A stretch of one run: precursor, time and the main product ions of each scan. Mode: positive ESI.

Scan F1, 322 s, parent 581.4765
  122.0684;78
  156.0823;78
  173.0295;85
  189.0207;100
  213.1134;80
  223.0367;91
  263.1322;93
  310.7556;80
  381.1720;98
  521.1723;80

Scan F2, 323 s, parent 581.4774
  166.0906;95
  243.1171;75
  249.1551;86
  273.1422;75
  333.1441;91
  355.1135;84
  384.8567;80
  422.5060;77
  510.8304;100
  562.6210;82

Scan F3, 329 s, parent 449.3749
  153.0494;58
  166.1343;57
  208.1033;60
  275.1918;100
  287.1740;70
  297.1260;57
  323.1913;59
  355.1662;81
  373.1700;99
  374.2290;64

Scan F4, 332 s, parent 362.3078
  166.0673;80
  199.0236;78
  211.1367;82
  231.1331;83
  266.9839;75
  267.1400;95
  272.1757;80
  275.1367;78
  293.1291;73
  297.0671;100

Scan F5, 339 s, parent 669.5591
  151.0349;22
  206.1267;22
  228.1060;20
  335.2174;100
  336.2229;33
  357.2001;84
  358.2044;34
  359.2147;27
  373.1803;14
  667.3698;15

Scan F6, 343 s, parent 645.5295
  175.1053;6
  207.0976;13
  217.1173;5
  247.1297;46
  317.2086;22
  318.2128;11
  333.2036;8
  334.2198;6
  335.2178;100
  336.2206;23

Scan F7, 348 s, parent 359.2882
  135.0752;47
  150.0685;19
  189.0878;61
  193.0843;29
  229.0808;20
  230.1262;100
  247.1285;26
  271.1289;53
  273.1459;22
  339.1895;20

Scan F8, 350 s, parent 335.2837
  105.0680;10
  135.0748;9
  191.0342;9
  206.0966;11
  206.1237;22
  207.0999;100
  208.1049;19
  224.1675;10
  238.1225;16
  247.1291;28

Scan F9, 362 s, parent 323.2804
  107.9661;11
  163.0973;15
  173.1293;15
  179.0665;58
  207.0986;14
  227.0103;11
  283.2286;12
  289.2074;15
  291.1943;13
  321.2382;100

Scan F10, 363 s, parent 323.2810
  179.0667;30
  179.1508;7
  215.1348;9
  235.1078;7
  236.1647;7
  260.9645;8
  283.9124;7
  285.2686;11
  303.2244;12
  321.2400;100

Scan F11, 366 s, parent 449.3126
  130.9713;53
  171.0355;57
  240.1783;57
  241.0766;72
  256.1261;54
  269.1378;56
  319.0188;64
  355.2446;66
  367.1767;54
  427.2314;100

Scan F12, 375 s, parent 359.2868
  191.0662;86
  192.0700;27
  216.1088;20
  231.0992;27
  232.1431;56
  245.1119;73
  257.1114;100
  258.1152;26
  273.1453;24
  341.2057;75

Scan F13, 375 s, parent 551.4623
  130.0392;42
  175.1459;68
  187.0207;40
  199.0911;36
  211.9763;44
  240.9808;39
  277.1658;36
  323.2213;45
  416.3113;38
  465.2421;100

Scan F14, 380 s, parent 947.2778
  447.0662;79
  448.0644;23
  449.0614;63
  450.0637;14
  451.0605;13
  483.0406;86
  484.0443;31
  485.0387;100
  486.0410;31
  487.0371;35

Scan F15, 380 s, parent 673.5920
  145.0251;11
  151.0356;12
  243.0928;7
  337.2341;58
  338.2361;22
  341.2038;8
  359.2170;100
  360.2170;28
  361.2305;18
  447.0673;7

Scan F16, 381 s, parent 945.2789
  447.0657;94
  448.0685;17
  449.0657;66
  450.0665;10
  451.0581;8
  483.0421;100
  484.0467;18
  485.0402;88
  486.0417;19
  487.0350;27

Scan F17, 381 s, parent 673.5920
  151.0340;13
  177.1264;8
  337.2350;52
  338.2354;10
  341.2012;7
  343.2264;6
  359.2171;100
  360.2193;17
  361.2343;17
  671.4139;6

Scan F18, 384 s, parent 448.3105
  132.9852;51
  133.9830;43
  134.1121;47
  166.0083;48
  169.1071;44
  193.0804;47
  207.0981;100
  246.1670;43
  250.0978;46
  337.2342;85

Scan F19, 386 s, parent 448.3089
  109.0976;19
  121.1004;33
  135.1139;23
  197.0824;19
  207.0974;53
  255.1009;21
  269.0946;25
  337.2328;100
  354.2204;20
  444.0844;20

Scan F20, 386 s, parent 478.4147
  187.0256;65
  229.0766;68
  251.1623;68
  350.2317;68
  389.1892;71
  417.2648;69
  420.2865;76
  447.0654;100
  449.2823;81
  475.2943;80

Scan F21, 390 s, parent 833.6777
  307.2019;7
  367.2236;93
  368.2266;30
  369.2387;56
  370.2395;24
  427.2444;100
  428.2504;22
  429.2603;100
  430.2616;34
  431.2676;5

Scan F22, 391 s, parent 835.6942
  309.2200;5
  367.2242;11
  368.2280;6
  369.2398;70
  370.2419;15
  427.2452;13
  428.2461;6
  429.2608;100
  430.2646;30
  431.2664;6

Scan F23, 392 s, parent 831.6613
  309.2182;5
  367.2254;11
  369.2399;62
  370.2424;13
  427.2453;6
  429.2610;100
  430.2644;22

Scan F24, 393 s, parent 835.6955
  367.2234;6
  369.2394;66
  370.2422;15
  429.2610;100
  430.2641;34
  431.2676;5

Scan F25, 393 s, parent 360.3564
  131.0510;56
  135.0773;57
  151.0365;77
  171.1136;53
  176.2247;57
  193.0796;58
  313.2022;54
  324.0501;51
  339.1713;67
  341.2058;100

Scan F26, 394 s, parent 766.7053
  360.2866;100
  361.2885;33
  363.2065;6
  375.2666;4
  429.2590;11
  430.2730;6

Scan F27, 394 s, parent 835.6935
  367.2212;5
  369.2381;24
  370.2443;12
  427.2461;5
  429.2614;100
  430.2638;33
  431.2697;4

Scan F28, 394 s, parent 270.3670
  111.1213;71
  113.1337;76
  119.0858;80
  129.1038;71
  137.1343;77
  142.0753;97
  156.0935;74
  159.1178;100
  161.1334;76
  214.1607;73

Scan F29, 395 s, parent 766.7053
  76.0308;9
  359.2278;9
  360.2860;31
  361.2878;14
  362.2932;9
  394.1304;100
  395.1325;17
  396.1295;97
  397.1348;13
  424.9105;9

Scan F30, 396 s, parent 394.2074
  186.1345;69
  196.1370;72
  327.9340;67
  327.9880;80
  351.1679;68
  353.1472;74
  357.0245;75
  385.0282;65
  385.2234;69
  392.2256;100

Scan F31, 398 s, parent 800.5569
  367.2268;43
  368.2330;11
  369.2386;83
  370.2420;35
  394.1317;50
  395.1337;20
  396.1264;32
  397.1324;14
  429.2596;100
  430.2654;29

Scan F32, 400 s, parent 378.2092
  116.1146;40
  122.0923;81
  270.3222;43
  303.1858;44
  309.1224;44
  312.1492;41
  338.6537;40
  376.2218;66
  376.2531;100
  378.2127;73

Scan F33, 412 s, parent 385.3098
  143.1480;40
  152.1469;39
  177.0488;100
  210.1921;34
  255.1714;35
  270.1995;38
  311.2011;36
  333.1310;42
  357.1595;34
  380.9193;41

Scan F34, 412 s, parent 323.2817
  133.0661;8
  147.1179;6
  149.0951;10
  177.2191;7
  209.1145;10
  221.1138;75
  257.0661;7
  305.2116;12
  315.1640;17
  321.1795;100

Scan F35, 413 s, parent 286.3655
  119.0813;65
  142.0572;67
  156.1469;57
  217.1999;64
  235.2063;100
  242.2146;60
  253.2010;57
  263.1608;61
  269.2995;61
  284.3326;63

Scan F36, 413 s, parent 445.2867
  128.0745;39
  302.1891;36
  316.1753;35
  323.1929;40
  340.1405;100
  341.2456;43
  385.2304;37
  395.2828;38
  418.1805;33
  443.3348;33

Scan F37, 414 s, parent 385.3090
  177.0517;100
  181.0844;46
  217.0835;50
  251.1982;73
  259.1286;50
  307.2240;84
  321.1787;50
  382.2065;78
  383.1445;39
  383.2084;55

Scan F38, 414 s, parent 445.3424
  315.1489;63
  331.1271;65
  335.2061;45
  340.1454;47
  347.2222;68
  367.2495;45
  385.2336;100
  388.2404;45
  443.1295;47
  443.3458;66

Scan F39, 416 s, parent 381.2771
  119.0138;57
  122.0945;82
  125.0899;70
  133.0998;61
  145.1020;58
  222.2020;58
  251.2033;95
  287.1358;58
  305.2093;100
  379.2101;75

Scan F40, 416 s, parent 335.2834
  107.0845;53
  199.0036;59
  207.1086;56
  239.0625;57
  255.1136;60
  258.2796;56
  275.1974;93
  315.1641;100
  317.6794;57
  333.2375;57

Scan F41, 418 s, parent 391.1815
  257.0980;28
  262.1835;26
  296.1485;26
  302.1752;27
  315.1615;52
  321.1771;75
  323.2405;38
  346.2771;27
  351.1787;34
  389.2300;100

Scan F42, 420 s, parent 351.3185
  191.1529;16
  193.0939;15
  205.1248;14
  228.1893;18
  237.1888;17
  273.1610;16
  309.2205;14
  313.2120;19
  349.1779;100
  349.2354;20

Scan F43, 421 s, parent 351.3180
  109.0996;43
  140.0763;39
  207.0978;52
  237.1866;50
  265.1461;65
  269.1566;42
  306.2913;40
  318.0447;38
  349.1761;82
  349.2629;100

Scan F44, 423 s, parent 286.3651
  97.0984;30
  111.1189;38
  133.1092;37
  141.0887;35
  161.1293;30
  207.9533;40
  266.2622;32
  268.2975;45
  284.0822;34
  284.3284;100

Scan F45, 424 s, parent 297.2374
  102.0063;46
  123.9730;42
  158.9608;56
  191.1797;45
  217.0970;39
  253.0931;42
  257.1489;40
  258.2798;45
  285.1063;39
  297.2407;100

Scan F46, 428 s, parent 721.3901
  291.1893;16
  371.1199;81
  371.2189;15
  372.1195;18
  372.2196;5
  373.1176;100
  374.1202;21
  375.1203;8

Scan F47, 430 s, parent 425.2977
  199.0621;68
  220.9396;71
  288.9257;84
  355.2541;85
  365.1452;84
  365.1810;77
  365.2099;98
  367.2265;76
  385.1726;68
  423.3225;100

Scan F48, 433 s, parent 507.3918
  157.0454;20
  157.0841;15
  220.9308;20
  221.1891;26
  341.2061;57
  342.2143;50
  475.2647;100
  476.2729;36
  489.2819;17
  504.3135;31

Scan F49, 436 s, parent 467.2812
  133.0654;56
  188.0912;81
  232.1655;61
  285.1330;61
  307.1223;100
  312.1317;63
  319.2277;58
  323.1909;88
  371.1180;84
  449.3250;62

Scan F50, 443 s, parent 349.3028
  138.0653;4
  165.0874;5
  209.1120;5
  220.1437;8
  221.1153;100
  222.1190;12
  261.1449;12
  285.1836;5
  331.2229;6
  347.1966;86

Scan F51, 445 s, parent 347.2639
  107.0907;23
  187.1562;25
  220.1436;27
  221.1133;100
  233.1550;30
  235.1586;21
  237.1935;38
  255.9980;20
  261.1469;32
  285.1195;20

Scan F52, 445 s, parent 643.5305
  267.0875;5
  341.1783;100
  342.1828;30
  343.1846;12
  345.1736;5
  347.1957;5
  359.1869;11

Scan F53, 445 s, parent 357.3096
  81.0348;46
  161.1343;47
  171.1261;46
  173.0972;45
  174.0253;47
  182.0677;45
  187.0104;50
  341.1769;62
  355.2264;48
  355.2813;100

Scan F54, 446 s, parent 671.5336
  93.0702;14
  188.1594;12
  205.1077;12
  341.1850;19
  347.1954;100
  348.2004;42
  349.2354;18
  373.2021;13
  511.3145;12
  651.2823;17

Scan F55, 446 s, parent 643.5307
  273.1177;6
  325.1982;7
  341.1781;100
  342.1809;42
  343.1905;8
  347.1968;7
  359.2124;12
  360.1923;9
  385.1632;6
  543.2912;8

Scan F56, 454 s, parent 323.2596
  52.0203;43
  263.2276;46
  280.2307;52
  284.1452;44
  285.1685;74
  288.2152;47
  290.7715;50
  320.9501;53
  321.1827;78
  321.2443;100

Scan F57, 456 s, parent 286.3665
  129.0713;96
  141.0929;92
  190.0032;90
  194.0513;96
  209.1078;88
  215.2032;88
  216.0741;88
  227.1197;100
  267.2135;90
  275.2196;90

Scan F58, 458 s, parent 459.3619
  119.0808;23
  135.1175;25
  246.1410;27
  323.1992;36
  391.7441;24
  419.2090;30
  424.3831;25
  441.3305;23
  457.3262;70
  459.3559;100

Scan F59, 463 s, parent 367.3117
  147.1151;63
  198.1199;63
  211.9087;63
  227.7803;69
  307.1936;67
  324.2278;64
  325.2101;100
  330.2286;66
  341.1758;64
  344.2180;75

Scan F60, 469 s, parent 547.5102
  189.0970;5
  293.1767;100
  294.1808;10
  295.1817;6
  298.1964;4
  311.1880;89
  312.1928;15
  313.1914;5
  329.2001;23
  330.2011;4

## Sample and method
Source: Cyanobacteria
Mass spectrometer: maXis
Preparation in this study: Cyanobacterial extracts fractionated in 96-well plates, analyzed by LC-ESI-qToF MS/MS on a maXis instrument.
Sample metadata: method: LC-ESI-qToF MS/MS, maXis
Data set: Cyanobacteria
Accession: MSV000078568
